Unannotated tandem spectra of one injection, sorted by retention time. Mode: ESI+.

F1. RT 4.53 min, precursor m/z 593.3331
122.035 | 2%
124.052 | 4%
126.065 | 3%
136.089 | 11%
138.069 | 2%
166.064 | 5%
168.047 | 3%
180.083 | 100%
181.086 | 11%
225.124 | 6%
259.166 | 36%
260.172 | 4%
272.140 | 3%
285.145 | 5%
299.164 | 71%
300.170 | 26%
301.142 | 19%
302.146 | 5%
303.160 | 12%
304.160 | 3%
305.175 | 7%
344.169 | 2%
345.173 | 30%
346.174 | 5%
347.151 | 59%
348.154 | 10%
424.253 | 19%
425.258 | 4%
468.247 | 23%
469.247 | 7%
470.262 | 30%
471.263 | 7%
590.310 | 3%
591.330 | 6%
591.383 | 4%
593.333 | 14%

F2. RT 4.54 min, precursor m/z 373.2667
81.039 | 4%
83.056 | 4%
95.057 | 5%
107.057 | 4%
119.061 | 3%
131.064 | 5%
133.077 | 6%
135.093 | 6%
145.081 | 8%
157.082 | 4%
159.096 | 11%
168.078 | 3%
171.102 | 3%
173.113 | 5%
180.081 | 6%
185.111 | 4%
199.130 | 4%
213.145 | 4%
215.164 | 4%
227.162 | 7%
229.144 | 3%
239.164 | 4%
241.184 | 3%
245.137 | 8%
253.218 | 3%
254.189 | 5%
255.197 | 4%
261.171 | 4%
263.157 | 4%
293.178 | 3%
319.221 | 4%
337.243 | 8%
355.253 | 100%
356.259 | 33%
357.258 | 7%
373.265 | 43%

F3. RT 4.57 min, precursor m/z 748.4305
126.065 | 2%
152.048 | 5%
180.082 | 96%
181.085 | 8%
271.127 | 2%
303.159 | 3%
305.175 | 23%
306.177 | 6%
331.155 | 53%
332.158 | 8%
333.161 | 3%
365.269 | 3%
444.243 | 3%
455.263 | 8%
456.244 | 100%
457.248 | 30%
458.250 | 5%
748.429 | 12%

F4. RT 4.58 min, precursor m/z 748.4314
126.067 | 2%
152.048 | 4%
180.082 | 95%
181.085 | 12%
194.099 | 3%
271.131 | 4%
303.159 | 5%
305.176 | 26%
306.179 | 5%
313.143 | 3%
331.155 | 63%
332.158 | 12%
444.246 | 3%
455.261 | 12%
456.245 | 100%
457.248 | 29%
458.251 | 5%
748.434 | 11%

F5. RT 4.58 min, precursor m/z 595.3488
120.054 | 2%
136.089 | 10%
138.068 | 2%
168.045 | 2%
180.083 | 100%
181.086 | 13%
259.167 | 15%
260.171 | 2%
299.164 | 23%
300.169 | 8%
301.145 | 2%
303.159 | 24%
304.162 | 4%
305.176 | 19%
306.180 | 3%
345.172 | 5%
347.151 | 28%
348.155 | 7%
424.254 | 5%
468.244 | 5%
470.258 | 6%
471.266 | 2%
593.334 | 5%
595.350 | 14%

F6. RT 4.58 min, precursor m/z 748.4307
152.048 | 2%
163.067 | 2%
180.083 | 68%
181.086 | 8%
303.160 | 3%
305.176 | 30%
306.177 | 5%
331.155 | 40%
332.160 | 6%
365.267 | 2%
409.155 | 4%
444.246 | 4%
455.261 | 11%
456.245 | 100%
457.248 | 23%
458.251 | 6%
748.431 | 13%

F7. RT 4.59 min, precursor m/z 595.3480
124.051 | 3%
136.089 | 5%
180.083 | 100%
181.086 | 12%
259.167 | 9%
299.164 | 13%
300.169 | 5%
301.145 | 3%
303.160 | 31%
304.164 | 6%
305.175 | 17%
306.178 | 3%
345.171 | 5%
347.151 | 19%
348.156 | 3%
424.255 | 3%
468.247 | 4%
470.262 | 7%
471.263 | 2%
593.335 | 3%
595.348 | 15%

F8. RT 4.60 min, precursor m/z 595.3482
124.051 | 3%
180.083 | 100%
181.086 | 12%
259.167 | 3%
299.164 | 4%
301.143 | 2%
303.160 | 62%
304.164 | 12%
305.175 | 25%
306.179 | 5%
345.172 | 5%
347.152 | 7%
470.261 | 11%
471.265 | 3%
595.349 | 25%

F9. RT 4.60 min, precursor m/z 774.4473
126.066 | 2%
180.083 | 100%
181.085 | 9%
197.092 | 2%
285.146 | 3%
303.160 | 32%
304.163 | 8%
305.174 | 9%
345.173 | 5%
357.172 | 83%
358.177 | 30%
359.188 | 25%
360.189 | 5%
391.237 | 6%
409.155 | 5%
470.261 | 2%
482.262 | 60%
483.265 | 20%
484.277 | 56%
485.281 | 17%
486.286 | 4%
649.360 | 6%
650.362 | 4%
771.418 | 3%
774.447 | 11%

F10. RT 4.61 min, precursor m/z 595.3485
124.051 | 4%
180.083 | 100%
181.086 | 13%
303.160 | 55%
304.163 | 10%
305.175 | 20%
306.180 | 4%
345.172 | 5%
470.261 | 9%
471.263 | 3%
595.349 | 21%

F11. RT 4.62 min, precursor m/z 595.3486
124.051 | 3%
166.066 | 2%
180.083 | 100%
181.086 | 12%
303.160 | 61%
304.163 | 12%
305.175 | 24%
306.178 | 4%
345.171 | 5%
470.261 | 10%
471.264 | 3%
595.349 | 26%

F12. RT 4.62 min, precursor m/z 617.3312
146.035 | 2%
148.051 | 4%
166.067 | 2%
180.083 | 9%
190.065 | 2%
202.067 | 37%
203.071 | 4%
225.915 | 2%
227.911 | 4%
228.896 | 2%
243.923 | 2%
267.928 | 2%
269.924 | 2%
281.145 | 2%
289.929 | 2%
303.155 | 2%
305.174 | 2%
313.142 | 46%
314.145 | 6%
315.156 | 23%
316.161 | 5%
325.143 | 25%
326.145 | 5%
327.155 | 5%
328.160 | 2%
331.941 | 2%
393.960 | 3%
413.969 | 3%
415.962 | 2%
475.991 | 2%
477.989 | 2%
492.242 | 2%
540.002 | 7%
558.021 | 2%
615.317 | 5%
617.329 | 100%

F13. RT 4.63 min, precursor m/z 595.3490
124.050 | 2%
180.083 | 100%
181.085 | 10%
303.159 | 52%
304.164 | 10%
305.175 | 31%
306.179 | 5%
345.172 | 4%
470.261 | 8%
471.265 | 3%
595.348 | 19%

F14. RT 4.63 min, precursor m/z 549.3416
132.057 | 2%
134.072 | 21%
135.078 | 3%
180.083 | 100%
181.086 | 10%
257.152 | 51%
258.154 | 9%
299.162 | 3%
300.172 | 3%
305.175 | 28%
306.181 | 4%
424.252 | 3%
547.350 | 5%
549.343 | 18%

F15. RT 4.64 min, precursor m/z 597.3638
180.083 | 100%
181.086 | 12%
303.160 | 8%
305.175 | 46%
306.179 | 9%
595.349 | 4%
597.365 | 13%

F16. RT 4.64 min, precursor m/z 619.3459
148.052 | 14%
180.083 | 25%
181.085 | 2%
202.066 | 66%
203.069 | 7%
206.032 | 3%
227.912 | 3%
305.176 | 4%
313.140 | 6%
315.158 | 100%
316.161 | 18%
317.164 | 2%
325.142 | 2%
327.158 | 27%
328.161 | 5%
331.122 | 7%
349.134 | 4%
393.963 | 2%
413.968 | 2%
475.986 | 3%
477.984 | 3%
540.004 | 4%
558.013 | 2%
617.333 | 9%
619.346 | 80%

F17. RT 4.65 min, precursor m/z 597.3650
120.055 | 3%
121.062 | 2%
126.066 | 5%
138.068 | 4%
162.070 | 2%
180.083 | 100%
181.086 | 29%
182.088 | 2%
305.176 | 43%
306.179 | 19%
307.181 | 2%
597.365 | 22%

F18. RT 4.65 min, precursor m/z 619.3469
148.051 | 14%
180.083 | 53%
181.086 | 7%
202.066 | 64%
203.070 | 7%
206.032 | 11%
305.175 | 9%
306.178 | 2%
315.158 | 99%
316.161 | 19%
327.158 | 28%
328.162 | 5%
331.124 | 14%
332.126 | 2%
349.136 | 9%
367.145 | 3%
456.211 | 3%
510.225 | 4%
619.348 | 100%

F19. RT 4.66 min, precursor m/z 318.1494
80.019 | 3%
83.055 | 3%
120.056 | 4%
126.067 | 5%
134.004 | 3%
138.069 | 4%
162.038 | 3%
162.069 | 2%
178.034 | 3%
180.083 | 100%
181.085 | 10%
188.020 | 4%
204.015 | 6%
206.032 | 44%
207.034 | 4%
224.043 | 19%
242.053 | 4%

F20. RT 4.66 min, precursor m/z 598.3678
120.055 | 4%
121.063 | 3%
126.067 | 7%
138.068 | 6%
162.070 | 4%
180.083 | 100%
181.086 | 41%
182.088 | 4%
305.176 | 41%
306.179 | 25%
307.181 | 3%
598.368 | 12%

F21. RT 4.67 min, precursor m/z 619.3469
148.051 | 15%
180.083 | 58%
181.085 | 8%
202.067 | 67%
203.070 | 8%
206.031 | 10%
283.167 | 2%
305.177 | 11%
315.158 | 100%
316.161 | 18%
317.165 | 2%
327.158 | 25%
328.161 | 5%
331.124 | 16%
332.126 | 4%
349.135 | 10%
367.148 | 3%
456.213 | 4%
510.224 | 5%
597.367 | 2%
619.348 | 99%

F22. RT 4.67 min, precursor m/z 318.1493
80.019 | 3%
83.055 | 3%
120.055 | 4%
121.064 | 4%
126.068 | 3%
134.005 | 2%
138.067 | 3%
162.039 | 3%
178.034 | 3%
180.083 | 100%
181.086 | 10%
188.020 | 3%
204.015 | 7%
206.032 | 43%
207.035 | 4%
222.028 | 3%
224.043 | 13%
242.055 | 5%
305.176 | 4%
318.152 | 2%

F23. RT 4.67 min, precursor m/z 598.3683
120.055 | 4%
121.063 | 3%
126.067 | 7%
138.068 | 6%
162.070 | 4%
180.083 | 100%
181.086 | 41%
182.088 | 4%
305.176 | 41%
306.179 | 25%
307.181 | 3%
598.368 | 13%

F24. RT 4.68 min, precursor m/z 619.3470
148.051 | 13%
180.083 | 58%
181.086 | 7%
202.067 | 61%
203.070 | 8%
206.032 | 11%
305.176 | 10%
306.179 | 3%
315.158 | 96%
316.161 | 18%
327.159 | 26%
328.162 | 6%
331.124 | 16%
332.127 | 3%
349.135 | 9%
350.139 | 2%
367.145 | 4%
385.140 | 2%
456.215 | 4%
510.225 | 5%
597.371 | 2%
619.348 | 100%

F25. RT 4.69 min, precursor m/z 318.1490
80.018 | 4%
83.055 | 3%
120.054 | 5%
126.067 | 4%
134.004 | 3%
138.068 | 4%
162.037 | 3%
180.083 | 100%
181.086 | 11%
188.019 | 4%
204.018 | 5%
206.032 | 33%
207.032 | 2%
222.028 | 2%
224.043 | 15%
242.055 | 5%
305.172 | 2%
318.150 | 3%

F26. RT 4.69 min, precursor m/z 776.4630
180.083 | 87%
181.086 | 10%
303.159 | 7%
305.176 | 16%
306.180 | 3%
359.188 | 41%
360.192 | 8%
472.276 | 2%
484.277 | 100%
485.281 | 31%
486.281 | 5%
776.464 | 8%

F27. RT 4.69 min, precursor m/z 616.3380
148.051 | 14%
180.083 | 65%
181.086 | 8%
202.067 | 59%
203.070 | 5%
206.032 | 10%
218.031 | 2%
305.176 | 16%
306.181 | 3%
315.158 | 100%
316.161 | 12%
327.159 | 25%
328.163 | 3%
331.123 | 19%
332.126 | 2%
349.134 | 12%
367.146 | 4%
456.213 | 5%
510.224 | 6%
511.228 | 2%
597.364 | 4%

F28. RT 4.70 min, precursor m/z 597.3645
126.067 | 3%
138.068 | 2%
180.083 | 100%
181.086 | 18%
305.176 | 55%
306.179 | 15%
597.365 | 22%

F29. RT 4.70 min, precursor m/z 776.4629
180.083 | 95%
181.086 | 9%
285.148 | 2%
299.164 | 2%
303.159 | 8%
305.175 | 16%
306.180 | 4%
359.188 | 43%
360.191 | 9%
484.278 | 100%
485.281 | 33%
486.283 | 7%
776.464 | 9%

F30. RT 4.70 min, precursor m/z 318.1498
80.018 | 14%
120.054 | 5%
121.062 | 3%
126.067 | 3%
134.003 | 4%
136.088 | 2%
137.036 | 6%
138.068 | 2%
162.072 | 2%
180.083 | 100%
181.087 | 9%
188.019 | 3%
204.015 | 5%
206.032 | 43%
207.033 | 3%
217.140 | 2%
222.028 | 4%
224.044 | 16%
242.052 | 4%
318.149 | 4%

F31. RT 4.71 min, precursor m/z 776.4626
180.083 | 62%
181.086 | 8%
303.159 | 6%
305.175 | 19%
306.180 | 3%
359.188 | 26%
360.191 | 5%
472.278 | 2%
484.277 | 100%
485.280 | 32%
486.284 | 5%
776.462 | 10%

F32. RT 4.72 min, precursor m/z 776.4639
180.082 | 74%
181.085 | 9%
303.159 | 7%
305.176 | 20%
306.180 | 4%
359.187 | 29%
360.191 | 7%
484.277 | 100%
485.280 | 31%
486.283 | 6%
776.464 | 10%

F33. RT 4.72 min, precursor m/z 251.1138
135.019 | 3%
139.015 | 6%
153.030 | 10%
209.100 | 100%
210.103 | 11%
251.111 | 4%

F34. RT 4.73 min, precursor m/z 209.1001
84.929 | 3%
97.965 | 2%
108.051 | 1%
119.063 | 2%
121.003 | 2%
121.038 | 1%
122.085 | 1%
125.961 | 3%
130.981 | 1%
131.058 | 2%
133.039 | 1%
135.019 | 11%
136.029 | 2%
136.968 | 1%
137.036 | 2%
139.016 | 23%
140.010 | 2%
143.977 | 1%
147.083 | 1%
152.022 | 1%
152.079 | 1%
153.032 | 10%
154.041 | 1%
154.979 | 1%
156.055 | 2%
161.115 | 1%
163.126 | 1%
168.063 | 2%
182.068 | 2%
185.032 | 2%
191.100 | 3%
191.124 | 2%
198.091 | 3%
209.100 | 100%

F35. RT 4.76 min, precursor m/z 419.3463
95.056 | 7%
109.075 | 6%
119.057 | 9%
121.078 | 8%
126.067 | 6%
130.041 | 49%
131.046 | 8%
133.077 | 12%
135.093 | 17%
137.039 | 7%
147.096 | 11%
149.112 | 7%
161.114 | 15%
162.099 | 6%
163.126 | 12%
171.098 | 10%
175.126 | 13%
203.161 | 8%
215.166 | 11%
229.120 | 11%
229.180 | 9%
243.194 | 8%
247.195 | 6%
251.186 | 10%
257.216 | 6%
266.271 | 88%
267.276 | 18%
283.236 | 8%
284.286 | 10%
289.143 | 45%
383.330 | 7%
399.314 | 24%
401.333 | 100%
402.340 | 30%
417.211 | 13%
417.327 | 49%

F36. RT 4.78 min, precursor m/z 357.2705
81.040 | 2%
95.056 | 3%
107.058 | 5%
109.074 | 5%
119.060 | 3%
121.077 | 5%
123.093 | 2%
133.077 | 5%
135.093 | 10%
147.094 | 5%
149.111 | 6%
159.097 | 2%
161.113 | 8%
163.128 | 3%
167.087 | 2%
173.114 | 3%
175.127 | 5%
181.104 | 2%
187.130 | 2%
193.104 | 2%
195.121 | 3%
201.147 | 4%
203.163 | 3%
211.134 | 2%
215.162 | 4%
221.139 | 3%
225.146 | 2%
237.227 | 2%
243.197 | 3%
247.155 | 4%
249.168 | 2%
261.173 | 4%
275.189 | 5%
321.245 | 2%
339.260 | 7%
357.271 | 100%

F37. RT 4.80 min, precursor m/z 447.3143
120.063 | 1%
123.091 | 2%
137.037 | 1%
145.080 | 2%
147.094 | 2%
149.112 | 1%
173.111 | 1%
175.094 | 1%
180.085 | 1%
185.116 | 3%
187.131 | 1%
213.150 | 2%
217.177 | 2%
241.180 | 2%
243.089 | 1%
289.208 | 2%
322.190 | 2%
333.199 | 2%
343.254 | 1%
346.167 | 1%
367.279 | 1%
409.301 | 2%
413.301 | 11%
414.290 | 1%
427.258 | 1%
427.325 | 2%
428.312 | 1%
429.303 | 3%
430.289 | 1%
431.278 | 1%
431.316 | 5%
445.118 | 1%
445.249 | 3%
445.290 | 2%
445.323 | 3%
447.316 | 100%

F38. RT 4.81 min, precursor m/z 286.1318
86.066 | 1%
112.049 | 2%
115.029 | 10%
135.020 | 13%
136.024 | 2%
143.026 | 6%
159.023 | 2%
171.024 | 7%
172.027 | 1%
173.039 | 3%
201.037 | 50%
202.040 | 6%
286.132 | 100%

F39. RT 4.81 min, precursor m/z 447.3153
109.074 | 2%
121.075 | 2%
123.092 | 2%
131.061 | 2%
133.079 | 2%
145.079 | 3%
147.057 | 2%
153.086 | 2%
159.096 | 2%
161.110 | 2%
177.147 | 2%
180.082 | 4%
185.114 | 2%
189.110 | 2%
213.148 | 2%
269.175 | 2%
271.193 | 2%
321.158 | 3%
335.223 | 2%
347.211 | 2%
381.277 | 2%
399.276 | 2%
409.300 | 2%
411.288 | 2%
413.302 | 8%
414.298 | 2%
415.285 | 2%
427.305 | 2%
429.296 | 3%
431.303 | 4%
444.284 | 3%
445.205 | 2%
445.250 | 4%
445.288 | 4%
445.354 | 2%
447.315 | 100%

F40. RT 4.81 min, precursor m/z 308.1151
81.040 | 5%
82.043 | 3%
83.054 | 4%
135.024 | 3%
137.040 | 4%
140.963 | 3%
142.934 | 4%
147.020 | 3%
161.075 | 4%
163.132 | 5%
167.148 | 5%
169.098 | 6%
173.114 | 5%
180.086 | 4%
182.099 | 5%
185.114 | 3%
189.103 | 3%
192.052 | 4%
217.000 | 4%
223.112 | 3%
224.087 | 4%
229.143 | 4%
238.103 | 5%
245.136 | 4%
245.184 | 4%
263.001 | 3%
263.232 | 5%
267.216 | 4%
277.134 | 5%
289.206 | 5%
290.125 | 4%
293.049 | 4%
293.115 | 4%
294.159 | 4%
306.193 | 4%
308.116 | 100%

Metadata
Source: Homo sapiens
Instrument: maXis
Run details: material: feces on swab; treatment: storage in 95% ethanol
Project: 20200205 FecalKit LCMS Evaluation
Tags: fecal, swabs
